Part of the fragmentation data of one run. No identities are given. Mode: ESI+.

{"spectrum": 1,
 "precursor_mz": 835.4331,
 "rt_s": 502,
 "x": [685.4382, 686.4421, 687.4456, 688.4460, 796.5493, 796.8027, 797.0530, 797.3023, 833.3276, 833.5805],
 "height": [100, 52, 12, 2, 2, 5, 5, 2, 2, 3]}

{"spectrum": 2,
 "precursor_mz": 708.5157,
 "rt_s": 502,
 "x": [439.1987, 495.2614, 496.2658, 497.2672, 551.3280, 552.3297, 607.3920, 608.3919, 663.4561, 664.4592],
 "height": [20, 100, 29, 8, 98, 37, 74, 35, 45, 25]}

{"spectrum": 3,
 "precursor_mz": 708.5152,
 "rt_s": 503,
 "x": [439.1995, 495.2626, 496.2636, 497.2721, 551.3286, 552.3295, 607.3900, 608.3926, 663.4559, 664.4575],
 "height": [16, 100, 34, 13, 93, 50, 94, 34, 57, 36]}

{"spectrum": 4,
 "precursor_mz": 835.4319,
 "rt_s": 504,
 "x": [176.0411, 685.4386, 686.4410, 687.4421, 688.4527, 796.5545, 796.7974, 797.0558, 797.3064, 833.5767],
 "height": [2, 100, 49, 14, 2, 2, 4, 4, 3, 3]}

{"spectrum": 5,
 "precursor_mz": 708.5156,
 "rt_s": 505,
 "x": [439.1943, 495.2622, 496.2667, 551.3275, 552.3281, 607.3906, 608.3942, 663.4525, 664.4556, 665.4594],
 "height": [14, 78, 18, 100, 43, 85, 34, 46, 24, 7]}

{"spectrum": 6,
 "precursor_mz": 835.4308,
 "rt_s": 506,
 "x": [685.4370, 686.4405, 687.4461, 688.4466, 796.5526, 796.7999, 797.0554, 797.3038, 811.5657, 833.3242],
 "height": [100, 51, 11, 3, 3, 5, 5, 3, 3, 3]}

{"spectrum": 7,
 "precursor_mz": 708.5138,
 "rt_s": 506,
 "x": [439.1974, 440.1984, 495.2616, 496.2664, 551.3268, 552.3296, 607.3891, 608.3934, 663.4559, 664.4562],
 "height": [18, 9, 96, 35, 100, 43, 70, 39, 54, 26]}

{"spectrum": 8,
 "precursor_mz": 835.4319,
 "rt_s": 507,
 "x": [685.4371, 686.4401, 687.4456, 796.5506, 796.8005, 797.0532, 797.2996, 797.5560, 833.0726, 833.3260],
 "height": [100, 53, 10, 3, 6, 5, 4, 2, 2, 3]}

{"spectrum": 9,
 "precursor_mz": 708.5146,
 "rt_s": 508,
 "x": [439.1991, 495.2616, 496.2660, 551.3269, 552.3306, 607.3906, 608.3929, 609.3981, 663.4531, 664.4597],
 "height": [19, 78, 27, 100, 36, 77, 39, 9, 44, 20]}

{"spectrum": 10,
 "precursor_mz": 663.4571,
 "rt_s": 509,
 "x": [383.1316, 439.1996, 440.1994, 495.2617, 496.2680, 551.3264, 552.3292, 607.3945, 608.3964, 663.4606],
 "height": [13, 59, 20, 100, 40, 55, 31, 31, 14, 7]}

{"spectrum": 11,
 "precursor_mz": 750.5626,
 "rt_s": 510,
 "x": [88.0710, 685.4382, 686.4414, 687.4470],
 "height": [10, 100, 35, 7]}

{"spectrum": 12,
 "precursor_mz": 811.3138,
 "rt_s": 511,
 "x": [796.5498, 796.8044, 797.0549, 797.3018, 797.5508, 807.8054, 808.0618, 808.3098, 808.5606, 811.3143],
 "height": [22, 29, 41, 20, 12, 15, 24, 16, 10, 100]}

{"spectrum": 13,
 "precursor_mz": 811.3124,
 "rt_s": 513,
 "x": [796.5494, 796.7998, 797.0532, 797.2996, 797.5534, 807.5611, 807.8098, 808.0601, 808.3036, 811.3107],
 "height": [31, 43, 54, 30, 15, 13, 12, 26, 15, 100]}

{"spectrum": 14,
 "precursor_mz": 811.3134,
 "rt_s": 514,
 "x": [796.5511, 796.8030, 797.0498, 797.3000, 797.5530, 807.5568, 807.8092, 808.0560, 808.3105, 811.3138],
 "height": [21, 44, 43, 26, 9, 5, 14, 22, 9, 100]}

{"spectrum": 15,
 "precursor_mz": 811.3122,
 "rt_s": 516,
 "x": [641.4402, 796.5479, 796.8015, 797.0500, 797.3059, 797.5498, 807.8094, 808.0594, 808.3094, 811.3125],
 "height": [7, 22, 34, 46, 23, 17, 21, 20, 19, 100]}

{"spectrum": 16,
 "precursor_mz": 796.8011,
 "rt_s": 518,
 "x": [409.2594, 415.9309, 435.2830, 467.2988, 473.9773, 493.3231, 512.6669, 583.3962, 782.5385, 796.8007],
 "height": [2, 3, 2, 2, 2, 2, 2, 2, 2, 100]}

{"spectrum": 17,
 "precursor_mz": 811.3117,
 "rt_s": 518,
 "x": [796.5491, 796.8024, 797.0540, 797.3012, 797.5529, 807.8102, 808.0634, 808.3099, 808.5555, 811.3125],
 "height": [24, 36, 30, 16, 12, 14, 22, 19, 10, 100]}

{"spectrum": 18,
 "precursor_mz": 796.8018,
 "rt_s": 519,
 "x": [415.9268, 435.2748, 474.3110, 493.3212, 525.3459, 554.3691, 583.8920, 641.4405, 728.4942, 796.8018],
 "height": [3, 3, 2, 3, 3, 3, 3, 2, 3, 100]}

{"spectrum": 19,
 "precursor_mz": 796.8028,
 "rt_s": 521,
 "x": [415.9287, 438.7822, 473.9719, 474.3156, 496.3210, 554.3710, 641.4344, 793.3521, 793.5449, 796.8022],
 "height": [3, 2, 2, 2, 2, 2, 4, 2, 2, 100]}

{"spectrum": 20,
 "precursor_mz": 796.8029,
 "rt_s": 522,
 "x": [435.2739, 438.2825, 454.9633, 473.9781, 493.6598, 525.3457, 583.8950, 641.4390, 793.5535, 796.8013],
 "height": [2, 2, 2, 3, 2, 2, 2, 2, 2, 100]}

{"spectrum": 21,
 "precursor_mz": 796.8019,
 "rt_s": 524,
 "x": [409.2558, 435.2797, 473.9772, 493.3228, 513.0068, 525.3402, 612.4176, 641.9396, 793.1442, 796.8004],
 "height": [2, 2, 2, 2, 2, 2, 2, 3, 2, 100]}

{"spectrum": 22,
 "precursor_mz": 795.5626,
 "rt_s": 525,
 "x": [409.2577, 435.2737, 454.9635, 473.9773, 474.3080, 493.3218, 493.6594, 496.3224, 670.4545, 793.1429],
 "height": [89, 79, 88, 64, 67, 77, 68, 100, 74, 86]}

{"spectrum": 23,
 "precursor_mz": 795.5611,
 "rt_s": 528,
 "x": [380.2374, 415.9322, 493.3218, 496.3295, 512.6741, 532.0146, 612.4077, 728.9983, 792.7542, 792.9497],
 "height": [88, 93, 100, 82, 88, 83, 90, 97, 97, 87]}

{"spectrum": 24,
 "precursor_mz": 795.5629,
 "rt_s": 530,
 "x": [415.9330, 435.2753, 473.9719, 474.3089, 493.3256, 554.3639, 583.3907, 641.4308, 792.9512, 793.3541],
 "height": [84, 80, 85, 69, 90, 72, 69, 87, 70, 100]}

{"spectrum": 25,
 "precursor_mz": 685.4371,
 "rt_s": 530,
 "x": [685.4363],
 "height": [100]}

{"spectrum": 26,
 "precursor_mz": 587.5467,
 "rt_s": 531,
 "x": [104.9561, 176.0410, 318.9066, 519.2540, 520.2645, 547.8922, 565.9004, 585.5295, 587.5466],
 "height": [3, 3, 4, 13, 8, 3, 2, 18, 100]}

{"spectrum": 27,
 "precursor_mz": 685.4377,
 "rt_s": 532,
 "x": [685.4367],
 "height": [100]}

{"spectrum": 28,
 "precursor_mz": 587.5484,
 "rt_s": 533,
 "x": [104.9545, 175.0066, 176.0399, 176.9893, 186.9693, 318.9037, 519.2581, 520.2631, 585.5278, 587.5480],
 "height": [8, 3, 4, 3, 3, 2, 14, 3, 14, 100]}

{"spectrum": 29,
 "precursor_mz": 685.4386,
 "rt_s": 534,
 "x": [685.4380],
 "height": [100]}

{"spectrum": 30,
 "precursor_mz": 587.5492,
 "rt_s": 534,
 "x": [104.9556, 172.9537, 176.0376, 186.9707, 221.9564, 519.2574, 520.2614, 584.5302, 585.5309, 587.5480],
 "height": [10, 3, 3, 5, 3, 11, 7, 3, 13, 100]}

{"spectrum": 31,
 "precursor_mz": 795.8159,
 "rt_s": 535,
 "x": [409.2593, 435.2760, 438.2828, 467.3054, 496.3220, 525.3504, 612.9073, 641.4341, 670.4612, 699.4811],
 "height": [94, 79, 100, 90, 70, 71, 89, 90, 77, 91]}

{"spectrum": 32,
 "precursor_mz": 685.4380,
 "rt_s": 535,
 "x": [519.2579, 685.4377],
 "height": [1, 100]}

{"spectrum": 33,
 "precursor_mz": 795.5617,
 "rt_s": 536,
 "x": [409.2614, 438.2806, 493.6564, 496.3309, 525.3474, 554.3677, 641.9283, 699.4827, 793.1520, 793.3508],
 "height": [91, 87, 100, 76, 76, 81, 83, 74, 92, 85]}

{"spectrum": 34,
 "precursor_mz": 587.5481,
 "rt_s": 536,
 "x": [104.9561, 175.0054, 176.0403, 186.9703, 197.0493, 361.9306, 519.2570, 520.2623, 585.5281, 587.5474],
 "height": [2, 2, 3, 4, 2, 3, 21, 4, 14, 100]}

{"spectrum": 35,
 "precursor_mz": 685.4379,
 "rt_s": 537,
 "x": [685.4374],
 "height": [100]}

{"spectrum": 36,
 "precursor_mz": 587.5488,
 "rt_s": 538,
 "x": [104.9552, 176.0412, 186.9702, 196.9754, 268.9830, 519.2601, 520.2610, 584.5236, 585.5284, 587.5463],
 "height": [4, 4, 3, 2, 3, 18, 6, 4, 12, 100]}

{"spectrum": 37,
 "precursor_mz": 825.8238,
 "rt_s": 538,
 "x": [796.7935, 811.3113, 811.5591, 811.8158, 822.0620, 822.3155, 822.5685, 822.8235, 823.0705, 825.8182],
 "height": [21, 49, 30, 31, 23, 100, 86, 54, 26, 88]}

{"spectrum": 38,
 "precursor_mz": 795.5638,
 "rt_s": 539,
 "x": [157.0742, 409.2560, 415.9336, 435.2755, 454.9672, 525.3508, 699.4805, 792.9415, 793.1486, 793.3587],
 "height": [79, 72, 98, 78, 90, 93, 88, 73, 98, 100]}

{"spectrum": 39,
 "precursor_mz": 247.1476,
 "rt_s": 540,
 "x": [107.0246, 124.0535, 125.0570, 148.0581, 165.0829, 166.9785, 189.0851],
 "height": [12, 100, 7, 24, 11, 5, 6]}

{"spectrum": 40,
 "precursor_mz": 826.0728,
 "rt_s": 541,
 "x": [811.0573, 811.3120, 811.5632, 811.8124, 812.0659, 822.0706, 822.3148, 822.5665, 822.8204, 826.0746],
 "height": [46, 56, 50, 63, 21, 21, 59, 74, 56, 100]}

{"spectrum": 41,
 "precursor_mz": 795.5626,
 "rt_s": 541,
 "x": [396.9151, 416.2690, 467.8056, 493.3238, 496.3237, 583.3964, 641.4404, 728.4945, 793.5502, 795.5647],
 "height": [71, 71, 71, 69, 80, 100, 68, 78, 77, 81]}

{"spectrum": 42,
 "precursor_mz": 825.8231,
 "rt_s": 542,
 "x": [811.0659, 811.3111, 811.5683, 811.8090, 822.0702, 822.3167, 822.5717, 822.8182, 823.3108, 825.8186],
 "height": [47, 70, 60, 36, 29, 72, 80, 68, 25, 100]}

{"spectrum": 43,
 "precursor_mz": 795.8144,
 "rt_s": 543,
 "x": [467.3067, 473.9781, 532.0214, 554.3628, 583.8896, 641.4318, 699.4712, 793.1512, 793.3436, 793.5485],
 "height": [61, 66, 66, 79, 55, 72, 62, 63, 68, 100]}

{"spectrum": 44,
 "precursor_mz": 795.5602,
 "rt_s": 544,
 "x": [409.2568, 438.2821, 473.9743, 493.3239, 554.3680, 792.7463, 792.9468, 793.1492, 793.3448, 793.5524],
 "height": [51, 40, 53, 41, 46, 64, 100, 54, 44, 57]}

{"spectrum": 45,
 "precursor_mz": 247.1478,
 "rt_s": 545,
 "x": [83.0210, 107.0234, 124.0533, 125.0551, 148.0557, 165.0845, 184.8609],
 "height": [5, 12, 100, 4, 21, 7, 4]}

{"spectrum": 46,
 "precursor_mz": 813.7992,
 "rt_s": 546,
 "x": [796.5485, 796.8019, 797.0522, 797.3044, 797.5575, 811.0620, 811.3105, 811.5608, 811.8145, 812.0679],
 "height": [28, 31, 34, 28, 15, 51, 99, 100, 63, 36]}

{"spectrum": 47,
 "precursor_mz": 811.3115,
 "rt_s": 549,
 "x": [796.5446, 796.8013, 797.0520, 797.3027, 797.5527, 797.8076, 807.8058, 808.0585, 808.3114, 811.3128],
 "height": [31, 33, 36, 21, 15, 10, 9, 13, 10, 100]}

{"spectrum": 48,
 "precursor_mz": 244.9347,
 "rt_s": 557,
 "x": [80.9059, 82.9046, 83.0187, 104.9547, 107.0234, 124.0534, 148.0565, 165.0842, 184.8647, 189.0845],
 "height": [19, 6, 10, 6, 11, 100, 31, 8, 5, 3]}

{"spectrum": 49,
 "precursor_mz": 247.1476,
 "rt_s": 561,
 "x": [83.0192, 107.0238, 124.0531, 125.0564, 148.0567, 165.0856, 189.0883],
 "height": [4, 8, 100, 4, 23, 11, 2]}

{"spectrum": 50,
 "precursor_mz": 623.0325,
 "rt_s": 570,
 "x": [228.9628, 331.9418, 393.9616, 413.9698, 455.9810, 475.9873, 477.9839, 540.0036, 558.0132, 623.0316],
 "height": [14, 13, 27, 16, 16, 19, 33, 100, 31, 88]}

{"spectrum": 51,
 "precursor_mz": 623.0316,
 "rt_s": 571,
 "x": [331.9415, 393.9609, 413.9687, 415.9637, 455.9807, 475.9873, 477.9843, 540.0027, 558.0148, 623.0312],
 "height": [16, 29, 18, 17, 23, 23, 41, 100, 31, 94]}

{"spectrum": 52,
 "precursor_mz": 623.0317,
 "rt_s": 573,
 "x": [331.9409, 393.9620, 413.9693, 415.9652, 455.9804, 475.9897, 477.9839, 540.0031, 558.0154, 623.0315],
 "height": [15, 24, 14, 14, 23, 22, 40, 100, 37, 87]}

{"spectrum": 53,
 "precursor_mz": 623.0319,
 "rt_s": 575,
 "x": [331.9415, 393.9605, 413.9675, 415.9642, 455.9817, 475.9885, 477.9838, 540.0035, 558.0138, 623.0308],
 "height": [12, 26, 15, 13, 19, 22, 35, 100, 31, 91]}

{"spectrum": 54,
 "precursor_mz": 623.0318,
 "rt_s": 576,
 "x": [331.9417, 393.9612, 413.9683, 415.9651, 455.9819, 475.9894, 477.9837, 540.0030, 558.0142, 623.0312],
 "height": [14, 27, 16, 15, 21, 23, 37, 100, 33, 84]}

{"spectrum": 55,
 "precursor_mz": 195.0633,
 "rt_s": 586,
 "x": [70.9137, 72.8936, 90.9081, 110.0356, 132.9258, 138.0345, 142.9233, 150.9390, 155.9447, 195.0627],
 "height": [20, 38, 11, 13, 100, 42, 30, 96, 12, 12]}

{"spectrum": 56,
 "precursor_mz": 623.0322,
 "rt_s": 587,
 "x": [331.9409, 393.9617, 413.9686, 415.9646, 455.9815, 475.9893, 477.9846, 540.0031, 558.0147, 623.0309],
 "height": [15, 27, 16, 14, 21, 24, 37, 100, 34, 83]}

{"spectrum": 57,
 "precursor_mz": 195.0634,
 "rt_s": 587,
 "x": [70.9138, 72.8934, 110.0349, 114.9121, 132.9257, 138.0345, 142.9229, 150.9391, 155.9447, 168.9518],
 "height": [17, 34, 15, 16, 99, 60, 30, 100, 13, 14]}

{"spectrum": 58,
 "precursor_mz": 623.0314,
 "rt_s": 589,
 "x": [331.9409, 393.9619, 413.9688, 415.9647, 455.9817, 475.9887, 477.9843, 540.0032, 558.0143, 623.0314],
 "height": [14, 27, 17, 15, 23, 27, 40, 100, 33, 88]}

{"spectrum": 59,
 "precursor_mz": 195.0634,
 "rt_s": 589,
 "x": [70.9138, 72.8936, 90.9083, 110.0348, 114.9116, 132.9258, 138.0343, 142.9229, 150.9389, 195.0629],
 "height": [18, 34, 14, 18, 14, 100, 72, 26, 92, 19]}

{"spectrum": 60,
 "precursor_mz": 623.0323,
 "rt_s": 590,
 "x": [331.9413, 393.9619, 413.9688, 415.9646, 455.9815, 475.9887, 477.9846, 540.0031, 558.0137, 623.0314],
 "height": [15, 26, 16, 14, 22, 24, 39, 100, 33, 83]}

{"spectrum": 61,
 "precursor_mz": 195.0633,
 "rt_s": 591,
 "x": [70.9138, 72.8933, 110.0352, 114.9126, 123.0091, 132.9258, 138.0346, 142.9222, 150.9388, 195.0634],
 "height": [18, 29, 19, 15, 13, 100, 81, 28, 85, 20]}

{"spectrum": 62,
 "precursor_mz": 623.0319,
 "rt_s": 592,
 "x": [331.9417, 393.9620, 413.9691, 415.9652, 455.9819, 475.9890, 477.9838, 540.0035, 558.0135, 623.0317],
 "height": [16, 26, 19, 14, 21, 25, 39, 100, 37, 81]}

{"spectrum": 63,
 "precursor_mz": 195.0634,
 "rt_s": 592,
 "x": [70.9135, 72.8937, 110.0350, 123.0086, 132.9259, 138.0344, 142.9224, 150.9392, 155.9456, 195.0634],
 "height": [21, 45, 20, 15, 100, 88, 28, 100, 13, 27]}

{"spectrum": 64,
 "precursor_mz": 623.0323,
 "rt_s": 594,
 "x": [331.9415, 393.9621, 413.9688, 415.9660, 455.9817, 475.9884, 477.9845, 540.0027, 558.0137, 623.0314],
 "height": [13, 26, 15, 13, 24, 24, 40, 100, 33, 92]}

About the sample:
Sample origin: Paenibacillus
MS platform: impact HD
Preparation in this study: Culture extracts by C18 SPE eluted with methanol; UltiMate 3000 UPLC, Kinetex C18 column (50x2.1 mm), Bruker maXis Impact Q-TOF, ESI positive mode.
Treatment: coffee extract
Medium: BHI
Material: bacterial culture extract
Time: 96 h
Study: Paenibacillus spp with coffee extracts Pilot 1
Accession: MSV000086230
